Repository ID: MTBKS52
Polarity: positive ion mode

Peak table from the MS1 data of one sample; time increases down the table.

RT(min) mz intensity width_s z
17.23 591.571 2.6e1 6 -
17.23 654.616 1.9e1 4 -
17.23 683.626 1.4e1 6 -
17.23 731.689 1.1e1 4 -
17.23 413.274 3.6e1 3 -
17.23 602.564 3.3e1 12 -
17.23 593.585 3.3e1 3 -
17.23 658.632 2.8e1 6 -
17.23 588.544 2.6e1 5 -
17.23 452.404 1.4e1 5 -
17.23 484.495 9.4e0 5 -
17.24 443.335 3.5e1 12 -
17.24 603.549 3.4e1 4 -
17.24 663.663 2.6e1 5 -
17.24 628.584 2.6e1 5 -
17.24 556.472 1.5e1 5 -
17.24 467.429 6.7e0 4 -
17.25 561.517 1.9e1 4 -
17.25 716.704 1.9e1 5 -
17.25 569.589 1.7e1 6 -
17.25 823.669 9.1e0 6 -
17.26 487.362 2.9e1 8 -
17.26 355.294 2.6e1 8 -
17.26 500.526 1.1e1 4 -
17.27 547.498 1.7e1 3 -
17.27 129.989 1.6e1 6 -
17.27 521.478 1.4e1 3 -
17.27 543.470 1.3e1 4 -
17.27 331.212 1.3e1 9 -
17.28 549.523 2.6e1 3 -
17.28 629.576 2.1e1 5 -
17.28 700.658 2.0e1 6 -
17.28 577.546 3.5e1 5 -
17.28 647.612 2.6e1 4 -
17.28 103.959 2.2e1 13 -
17.28 569.575 1.7e1 7 -
17.29 510.497 2.5e1 3 -
17.29 691.687 1.7e1 4 -
17.29 421.345 1.6e1 9 -
17.29 748.746 1.3e1 4 -
17.30 590.562 3.4e1 7 -
17.30 642.581 2.4e1 7 -
17.30 572.508 2.2e1 5 -
17.30 715.587 7.3e0 5 -
17.31 674.646 3.3e1 5 -
17.31 570.485 2.9e1 4 -
17.31 522.501 2.3e1 5 -
17.31 586.538 2.1e1 6 -
17.31 215.129 2.1e1 10 -
17.31 158.966 1.8e1 2 -
17.31 685.637 1.8e1 3 -
17.31 493.459 1.6e1 5 -
17.31 520.469 1.6e1 4 -
17.31 488.375 9.1e0 3 -
17.32 443.341 3.2e1 10 -
17.32 644.604 3.1e1 6 -
17.32 565.547 2.9e1 5 -
17.32 581.576 2.7e1 8 -
17.32 551.535 2.6e1 8 -
17.32 641.573 2.1e1 6 -
17.32 752.525 6.1e0 4 -
17.33 102.089 2.0e1 4 -
17.33 683.639 1.7e1 3 -
17.33 533.484 1.5e1 9 -
17.33 503.434 1.3e1 3 -
17.33 136.022 1.2e1 6 -
17.34 616.576 3.1e1 3 -
17.34 553.540 2.9e1 6 -
17.34 679.700 2.4e1 4 -
17.34 655.590 2.0e1 4 -
17.34 507.470 1.6e1 10 -
17.34 742.712 1.2e1 7 -
17.34 111.019 1.5e1 5 -
17.34 173.084 1.3e1 10 -
17.34 501.419 1.3e1 5 -
17.35 562.524 3.3e1 7 -
17.35 560.509 2.5e1 5 -
17.35 558.496 1.5e1 5 -
17.35 105.958 1.0e1 10 -
17.36 619.473 1.5e1 5 -
17.36 112.087 1.2e1 4 -
17.37 591.557 3.2e1 8 -
17.37 669.610 1.7e1 3 -
17.37 586.525 1.6e1 5 -
17.38 638.667 3.0e1 6 -
17.39 682.646 3.2e1 4 -
17.39 265.971 3.0e1 15 -
17.39 563.542 2.7e1 9 -
17.39 654.621 2.2e1 4 -
17.39 686.664 2.2e1 5 -
17.39 147.933 1.3e1 4 -
17.39 563.533 2.8e1 6 -
17.39 643.586 2.3e1 7 -
17.39 520.483 2.2e1 5 -
17.39 546.491 2.1e1 4 -
17.39 522.512 2.0e1 3 -
17.39 498.506 1.2e1 4 -
17.40 537.527 2.2e1 4 -
17.40 569.592 1.7e1 5 -
17.40 707.674 1.4e1 4 -
17.40 400.330 1.1e1 5 -
17.41 616.584 3.1e1 4 -
17.41 601.546 2.9e1 7 -
17.41 544.503 1.8e1 7 -
17.41 657.631 1.8e1 6 -
17.41 685.652 1.4e1 3 -
17.41 760.777 1.0e1 5 -
17.41 408.363 9.1e0 4 -
17.42 540.553 3.2e1 19 -
17.42 226.959 3.1e1 5 -
17.42 567.559 2.7e1 3 -
17.42 509.483 1.5e1 4 -
17.43 217.110 3.3e1 17 -
17.43 629.577 2.7e1 14 -
17.43 723.681 1.0e1 6 -
17.43 252.883 4.1e0 4 -
17.44 628.585 2.5e1 2 -
17.44 696.657 2.2e1 3 -
17.44 597.493 1.1e1 6 -
17.45 273.173 3.4e1 4 -
17.45 649.633 3.0e1 3 -
17.45 605.569 3.0e1 4 -
17.45 534.507 2.8e1 10 -
17.45 129.992 1.9e1 12 -
17.45 824.666 1.1e1 4 -
17.45 548.512 3.5e1 19 -
17.45 182.189 2.9e1 6 -
17.45 670.622 2.7e1 4 -
17.45 571.492 1.8e1 5 -
17.46 641.579 2.8e1 3 -
17.46 661.653 2.4e1 4 -
17.46 673.658 1.9e1 6 -
17.46 527.441 1.2e1 5 -
17.46 157.089 7.4e0 4 -
17.47 617.570 2.5e1 3 -
17.47 736.723 1.5e1 4 -
17.47 663.459 1.3e1 5 -
17.47 520.471 1.3e1 6 -
17.47 466.429 1.1e1 5 -
17.47 494.475 1.0e1 4 -
17.48 631.585 3.1e1 5 -
17.48 603.555 2.9e1 5 -
17.48 559.497 1.7e1 4 -
17.48 507.464 1.6e1 3 -
17.48 406.338 1.3e1 5 -
17.48 111.022 1.2e1 5 -
17.48 514.525 1.0e1 7 -
17.48 274.171 7.1e0 6 -
17.49 591.570 3.0e1 3 -
17.49 615.550 2.5e1 8 -
17.49 698.655 2.1e1 4 -
17.49 512.514 1.9e1 5 -
17.49 655.616 1.7e1 4 -
17.50 510.515 2.5e1 4 -
17.50 476.408 4.1e0 3 -
17.50 619.599 3.3e1 6 -
17.50 215.127 1.8e1 6 -
17.50 136.019 1.1e1 4 -
17.51 524.515 3.2e1 10 -
17.51 605.577 2.9e1 5 -
17.51 635.617 2.7e1 6 -
17.51 549.515 2.6e1 5 -
17.51 546.499 2.4e1 7 -
17.51 583.617 2.0e1 6 -
17.51 653.674 1.7e1 5 -
17.52 678.675 3.2e1 7 -
17.52 413.264 2.6e1 4 -
17.52 557.469 2.4e1 3 -
17.52 721.725 9.1e0 3 -
17.53 680.672 3.5e1 5 -
17.53 672.637 2.6e1 3 -
17.53 740.694 1.2e1 4 -
17.53 509.489 1.2e1 3 -
17.53 687.652 1.0e1 7 -
17.54 607.582 3.3e1 3 -
17.54 647.624 3.3e1 6 -
17.54 645.612 2.8e1 7 -
17.54 688.654 2.7e1 4 -
17.54 102.092 1.9e1 8 -
17.54 147.935 1.3e1 5 -
17.54 124.083 1.1e1 4 -
17.55 644.615 2.9e1 4 -
17.55 588.548 2.8e1 7 -
17.55 551.536 2.7e1 4 -
17.55 522.499 2.1e1 3 -
17.55 600.557 2.0e1 3 -
17.55 711.672 1.0e1 4 -
17.55 516.450 7.1e0 3 -
17.56 534.509 2.0e1 4 -
17.56 443.339 1.8e1 5 -
17.56 572.513 1.7e1 11 -
17.56 628.579 2.5e1 4 -
17.56 560.509 2.4e1 3 -
17.56 586.545 1.8e1 5 -
17.56 710.684 1.1e1 6 -
17.57 638.652 3.1e1 4 -
17.57 591.553 2.7e1 3 -
17.57 716.680 2.6e1 4 -
17.57 615.565 2.5e1 7 -
17.57 539.534 2.1e1 3 -
17.57 715.668 1.1e1 4 -
17.57 236.971 9.1e0 4 -
17.58 554.570 3.3e1 9 -
17.58 201.236 3.1e1 4 -
17.58 528.540 2.0e1 3 -
17.58 339.346 1.7e1 4 -
17.58 111.019 1.4e1 6 -
17.59 145.993 2.7e1 3 -
17.59 558.491 1.8e1 7 -
17.59 229.149 1.3e1 4 -
17.59 399.323 1.1e1 5 -
17.60 658.626 3.2e1 6 -
17.60 510.516 1.8e1 5 -
17.60 773.787 1.6e1 6 -
17.60 443.348 1.6e1 4 -
17.60 498.506 1.3e1 4 -
17.60 197.987 1.3e1 4 -
17.60 170.095 1.2e1 4 -
17.61 536.519 3.2e1 8 -
17.61 663.666 2.4e1 3 -
17.61 584.622 1.6e1 4 -
17.61 477.426 8.1e0 5 -
17.61 326.882 3.5e1 3 -
17.61 469.931 3.4e1 11 -
17.61 145.989 3.0e1 4 -
17.61 401.946 2.7e1 6 -
17.61 591.564 2.6e1 3 -
17.61 643.591 2.4e1 4 -
17.62 605.889 2.1e1 5 -
17.62 217.110 1.7e1 4 -
17.62 215.132 1.5e1 3 -
17.62 504.445 1.3e1 4 -
17.62 695.681 1.2e1 5 -
17.63 129.990 2.6e1 16 -
17.63 601.536 2.0e1 5 -
17.63 651.669 1.6e1 3 -
17.63 124.089 1.0e1 8 -
17.64 413.274 2.6e1 6 -
17.64 703.660 1.5e1 3 -
17.65 617.574 3.0e1 4 -
17.65 548.527 2.9e1 4 1
17.65 702.877 2.9e1 4 -
17.65 802.780 2.1e1 5 -
17.65 598.824 1.4e1 4 -
17.66 616.576 3.2e1 3 -
17.66 273.173 3.1e1 7 -
17.66 573.517 2.1e1 4 -
17.66 462.861 1.6e1 8 -
17.67 492.435 8.6e0 6 -
17.67 593.569 3.2e1 4 -
17.67 563.532 3.2e1 8 -
17.67 551.536 2.4e1 4 -
17.67 559.502 2.1e1 4 -
17.67 530.846 2.1e1 7 -
17.68 704.686 2.9e1 6 -
17.68 645.600 2.6e1 4 -
17.68 707.691 1.8e1 3 -
17.68 637.826 1.0e1 5 -
17.69 615.554 2.7e1 6 -
17.69 524.515 2.5e1 5 -
17.70 540.549 3.5e1 7 -
17.70 549.509 3.4e1 3 -
17.70 703.703 1.9e1 5 -
17.71 575.525 3.1e1 7 -
17.71 670.627 2.9e1 9 1
17.71 643.598 2.5e1 4 -
17.72 589.543 3.3e1 6 -
17.72 510.507 2.2e1 11 -
17.72 494.463 1.4e1 7 -
17.72 560.518 3.0e1 5 -
17.72 584.613 2.1e1 5 -
17.72 802.815 1.0e1 3 -
17.73 642.595 3.4e1 10 -
17.73 657.609 2.5e1 12 -
17.73 537.906 1.8e1 5 -
17.73 659.621 1.8e1 4 -
17.73 149.934 7.1e0 4 -
17.74 273.168 3.5e1 3 -
17.74 678.677 3.2e1 2 -
17.74 565.544 3.1e1 6 -
17.74 615.564 2.7e1 2 -
17.74 523.498 1.9e1 6 -
17.75 524.522 3.1e1 4 -
17.75 614.555 2.8e1 3 -
17.75 491.447 1.1e1 4 -
17.76 567.564 2.9e1 7 -
17.76 700.663 2.5e1 6 -
17.76 549.518 2.5e1 4 -
17.77 593.564 3.1e1 6 -
17.77 537.511 2.5e1 5 -
17.77 652.666 3.4e1 5 -
17.77 577.548 3.0e1 3 -
17.77 629.589 2.7e1 5 -
17.77 702.682 2.5e1 5 -
17.77 494.479 1.5e1 7 -
17.79 661.628 3.1e1 5 -
17.79 658.628 2.7e1 4 -
17.79 690.686 2.6e1 4 -
17.83 124.962 3.5e1 4 -
17.83 187.961 3.1e1 3 -
17.84 479.724 2.4e1 4 -
17.85 391.793 3.1e1 5 -
17.85 196.000 1.7e1 4 -
17.85 129.956 1.4e1 4 -
17.87 163.993 2.3e1 9 -
17.87 520.710 2.3e1 3 -
17.88 140.958 3.5e1 5 -
17.88 139.467 1.2e1 4 -
17.89 174.963 3.4e1 3 -
17.91 167.985 1.1e1 5 -
17.92 271.891 2.0e1 3 -
17.93 204.974 9.0e0 6 -
17.94 201.005 3.1e1 8 -
17.94 138.994 2.0e1 9 -
17.94 109.021 1.7e1 6 -
17.94 127.966 1.6e1 7 -
17.94 136.466 1.3e1 3 -
17.94 569.655 6.1e0 4 -
17.94 451.797 2.2e1 6 -
17.94 180.988 1.2e1 8 -
17.94 257.885 8.1e0 4 -
17.95 160.970 1.8e1 10 -
17.95 185.920 1.5e1 4 -
17.95 129.953 1.4e1 3 -
17.96 127.456 1.7e1 9 -
17.96 208.427 1.2e1 8 -
17.97 126.962 2.7e1 4 -
17.97 313.906 9.1e0 4 -
17.98 201.010 2.5e1 5 -
17.98 124.953 1.1e1 7 -
17.99 146.977 2.0e1 6 -
17.99 187.964 1.8e1 10 -
17.99 148.469 1.1e1 7 -
17.99 364.785 9.9e0 6 -
17.99 110.521 3.4e1 14 -
17.99 481.731 1.5e1 5 -
17.99 138.961 1.1e1 4 -
17.99 160.962 8.8e0 5 -
17.99 109.983 8.1e0 2 -
18.00 117.939 2.4e1 11 -
18.00 129.958 1.6e1 5 -
18.00 570.710 7.1e0 3 -
18.01 299.915 2.9e1 5 -
18.01 361.806 1.9e1 3 -
18.01 305.910 1.6e1 6 -
18.01 103.960 1.1e1 3 -
18.01 463.726 6.9e0 4 -
18.01 655.654 3.0e0 4 -
18.02 579.654 8.9e0 2 -
18.03 109.021 1.7e1 4 -
18.03 248.865 1.5e1 3 -
18.03 218.876 1.2e1 6 -
18.04 247.869 2.0e1 4 -
18.04 365.798 1.3e1 6 -
18.05 406.803 2.7e1 7 -
18.05 238.373 2.2e1 5 -
18.05 109.025 1.5e1 4 -
18.05 186.425 1.2e1 7 -
18.05 568.683 7.1e0 5 -
18.05 125.987 7.1e0 3 -
18.05 188.972 4.1e0 4 -
18.05 509.722 3.2e1 7 -
18.05 291.859 1.6e1 4 -
18.05 134.479 8.5e0 5 -
18.06 480.723 3.1e1 12 -
18.06 262.861 2.1e1 4 -
18.06 237.381 4.1e0 4 -
18.07 318.800 3.3e1 8 -
18.08 185.919 1.3e1 5 -
18.08 464.732 9.7e0 8 -
18.08 414.749 9.3e0 6 -
18.09 256.901 2.8e1 4 -
18.09 275.892 2.6e1 3 -
18.09 218.871 1.5e1 4 -
18.09 334.798 1.4e1 3 -
18.09 158.001 1.3e1 5 -
18.09 302.909 8.1e0 4 -
18.10 115.969 3.6e1 13 -
18.10 183.986 1.7e1 3 -
18.10 144.981 1.6e1 4 -
18.10 136.463 1.4e1 10 -
18.10 242.887 1.3e1 4 -
18.10 102.508 3.0e0 6 -
18.10 140.995 1.2e1 3 -
18.11 109.022 9.1e0 5 -
18.13 108.960 9.2e0 4 -
18.13 206.931 6.1e0 3 -
18.14 241.891 2.7e1 6 -
18.14 156.971 2.3e1 4 -
18.14 165.449 6.1e0 4 -
18.15 525.729 1.3e1 4 -
18.15 130.009 5.1e0 5 -
18.16 158.013 8.1e0 4 -
18.16 163.948 6.1e0 3 -
18.16 112.961 2.9e1 11 -
18.16 509.731 2.1e1 4 -
18.16 235.874 1.0e1 4 -
18.17 149.956 2.2e1 6 -
18.17 244.868 1.8e1 5 -
18.17 316.795 7.1e0 5 -
